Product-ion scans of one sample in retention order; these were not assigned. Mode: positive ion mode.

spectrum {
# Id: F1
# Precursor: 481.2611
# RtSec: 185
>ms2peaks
(481.2608, 100)
(219.1490, 5)
(120.0795, 17)
}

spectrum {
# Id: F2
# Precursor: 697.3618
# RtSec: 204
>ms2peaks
(697.3624, 100)
(622.0298, 2)
}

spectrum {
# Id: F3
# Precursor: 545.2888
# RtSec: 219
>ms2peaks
(545.2879, 100)
(543.2874, 13)
(542.7791, 24)
(542.2768, 54)
(520.7701, 5)
(520.2678, 7)
(349.1813, 8)
(133.0855, 8)
}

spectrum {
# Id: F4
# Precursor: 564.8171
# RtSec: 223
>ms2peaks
(536.2709, 58)
(525.2884, 61)
(393.2092, 60)
(349.1801, 54)
(305.1595, 63)
(261.1344, 58)
(177.1082, 65)
(133.0824, 100)
(131.0679, 65)
(89.0588, 55)
}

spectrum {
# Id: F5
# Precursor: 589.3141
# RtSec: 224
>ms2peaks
(589.3120, 100)
(587.3047, 11)
(586.8056, 23)
(586.3022, 42)
(564.2831, 6)
(558.0200, 4)
(349.1824, 3)
(217.1035, 3)
(133.0850, 4)
(89.0592, 5)
}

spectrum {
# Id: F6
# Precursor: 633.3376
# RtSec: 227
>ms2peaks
(633.3386, 100)
(631.3238, 12)
(630.8358, 17)
(630.3287, 38)
(622.0212, 5)
(133.0856, 10)
}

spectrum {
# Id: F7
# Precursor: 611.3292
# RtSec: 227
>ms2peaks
(611.3264, 100)
(609.3207, 13)
(608.8183, 22)
(608.3156, 28)
(525.2872, 2)
(437.2361, 3)
(393.2107, 3)
(349.1826, 3)
(261.1274, 2)
(133.0855, 3)
}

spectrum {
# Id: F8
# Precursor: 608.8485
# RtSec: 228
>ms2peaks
(586.3047, 35)
(437.2370, 53)
(393.2124, 48)
(349.1876, 32)
(305.1521, 28)
(287.1449, 18)
(261.1313, 20)
(177.1161, 21)
(133.0847, 100)
(89.0593, 39)
}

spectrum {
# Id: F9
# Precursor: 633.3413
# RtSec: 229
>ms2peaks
(633.3370, 100)
(631.8314, 3)
(631.3321, 13)
(630.8312, 22)
(630.3313, 28)
(481.2627, 3)
(393.2119, 2)
(305.1539, 3)
(133.0835, 2)
(89.0596, 2)
}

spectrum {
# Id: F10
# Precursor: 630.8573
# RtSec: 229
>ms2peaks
(609.3032, 34)
(525.2830, 27)
(503.2467, 28)
(481.2711, 41)
(437.2365, 58)
(393.2095, 56)
(349.1783, 28)
(261.1326, 37)
(133.0871, 100)
(89.0575, 56)
}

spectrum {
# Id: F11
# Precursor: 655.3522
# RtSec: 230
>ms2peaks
(655.3510, 100)
(653.3449, 12)
(652.8445, 18)
(652.3425, 35)
(630.3287, 7)
(437.2327, 6)
(177.1110, 8)
(133.0834, 17)
}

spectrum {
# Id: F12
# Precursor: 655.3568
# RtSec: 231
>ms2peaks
(655.3501, 100)
(653.8438, 4)
(653.3452, 11)
(652.8456, 24)
(652.3461, 32)
(481.2623, 3)
(437.2356, 5)
(393.2107, 3)
(133.0850, 5)
(89.0588, 4)
}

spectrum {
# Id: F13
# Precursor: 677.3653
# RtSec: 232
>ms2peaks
(677.3641, 100)
(675.3528, 14)
(674.8601, 13)
(674.3542, 31)
(437.2389, 8)
(355.1596, 9)
(255.1458, 7)
(229.1535, 27)
(226.1165, 15)
(120.0801, 10)
}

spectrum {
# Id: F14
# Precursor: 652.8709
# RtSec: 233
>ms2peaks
(481.2587, 30)
(437.2377, 27)
(393.2096, 31)
(375.2040, 20)
(305.1588, 30)
(177.1118, 39)
(155.0714, 22)
(133.0852, 100)
(89.0616, 54)
(87.0431, 18)
}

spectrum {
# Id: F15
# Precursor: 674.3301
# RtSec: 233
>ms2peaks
(525.2836, 29)
(481.2640, 62)
(437.2338, 52)
(393.2132, 72)
(349.1815, 39)
(305.1580, 29)
(229.1555, 75)
(177.1128, 40)
(133.0840, 100)
(111.0447, 32)
}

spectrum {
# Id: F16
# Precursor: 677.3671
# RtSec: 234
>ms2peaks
(677.3644, 100)
(675.3586, 11)
(674.8585, 24)
(674.3552, 28)
(481.2670, 3)
(437.2309, 4)
(393.2080, 4)
(349.1826, 3)
(133.0844, 6)
(89.0593, 3)
}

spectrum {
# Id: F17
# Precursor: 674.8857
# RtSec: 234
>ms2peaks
(569.3183, 41)
(525.2934, 45)
(481.2600, 38)
(437.2387, 66)
(393.2116, 63)
(349.1831, 43)
(305.1567, 76)
(229.1544, 59)
(133.0848, 100)
(89.0592, 97)
}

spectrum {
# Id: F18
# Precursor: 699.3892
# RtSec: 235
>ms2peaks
(699.3788, 100)
(697.8779, 5)
(697.3707, 11)
(696.8713, 24)
(696.3716, 35)
(393.2051, 3)
(349.1786, 4)
(261.1321, 3)
(177.1109, 5)
(133.0839, 8)
}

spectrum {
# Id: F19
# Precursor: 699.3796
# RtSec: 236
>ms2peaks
(699.3769, 100)
(697.8666, 4)
(697.3695, 13)
(696.8713, 25)
(696.3682, 27)
(481.2635, 4)
(437.2419, 3)
(349.1781, 3)
(177.1105, 3)
(133.0862, 5)
}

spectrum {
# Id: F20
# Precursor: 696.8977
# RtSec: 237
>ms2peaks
(525.2842, 67)
(481.2680, 68)
(393.2058, 77)
(331.1783, 45)
(305.1590, 59)
(195.1189, 43)
(177.1118, 93)
(133.0848, 100)
(95.0479, 43)
}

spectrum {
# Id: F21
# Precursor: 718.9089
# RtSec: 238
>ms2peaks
(481.2587, 41)
(393.2092, 35)
(305.1559, 45)
(177.1074, 42)
(133.0859, 100)
(89.0609, 42)
}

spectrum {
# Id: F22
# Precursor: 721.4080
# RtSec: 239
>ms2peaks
(719.8765, 18)
(719.3806, 32)
(718.8818, 70)
(718.3854, 100)
(525.2867, 18)
(393.2136, 15)
(349.1660, 15)
(177.1122, 30)
(133.0837, 57)
(89.0595, 44)
}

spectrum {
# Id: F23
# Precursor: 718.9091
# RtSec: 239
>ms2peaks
(437.2454, 31)
(133.0871, 100)
(89.0569, 68)
}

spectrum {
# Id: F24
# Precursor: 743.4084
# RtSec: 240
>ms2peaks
(743.4026, 100)
(741.8986, 4)
(741.3958, 9)
(740.8937, 18)
(740.3958, 23)
(481.2612, 5)
(437.2340, 7)
(349.1816, 4)
(133.0842, 11)
(89.0615, 5)
}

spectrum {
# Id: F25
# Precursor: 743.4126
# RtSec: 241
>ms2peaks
(743.4032, 100)
(741.4048, 14)
(740.8992, 17)
(740.3904, 26)
(525.2880, 7)
(481.2693, 7)
(393.2119, 8)
(177.1133, 8)
(133.0845, 19)
(89.0595, 17)
}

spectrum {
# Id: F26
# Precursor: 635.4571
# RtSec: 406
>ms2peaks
(635.4553, 7)
(374.2215, 2)
(373.2264, 8)
(357.2194, 3)
(356.2198, 20)
(355.2158, 100)
(338.2092, 6)
(337.2059, 42)
(319.1943, 6)
(261.1021, 4)
}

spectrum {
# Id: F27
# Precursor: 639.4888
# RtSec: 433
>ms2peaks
(639.4865, 23)
(376.2436, 10)
(375.2400, 55)
(358.2340, 20)
(357.2320, 100)
(341.2196, 3)
(340.2220, 12)
(339.2223, 78)
(337.2030, 4)
(321.2084, 11)
}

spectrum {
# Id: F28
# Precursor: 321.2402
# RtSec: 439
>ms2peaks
(321.2404, 100)
(189.0767, 6)
}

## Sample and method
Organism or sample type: Homo sapiens
Acquired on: impact
This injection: clinical group: Crohn's disease; treatment: surgery (ileocolonic resection or colectomy); material: feces
Data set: SEED Grants - IBD Fecal
Tags: GNPS, IBD, Fecal, Metabolomics
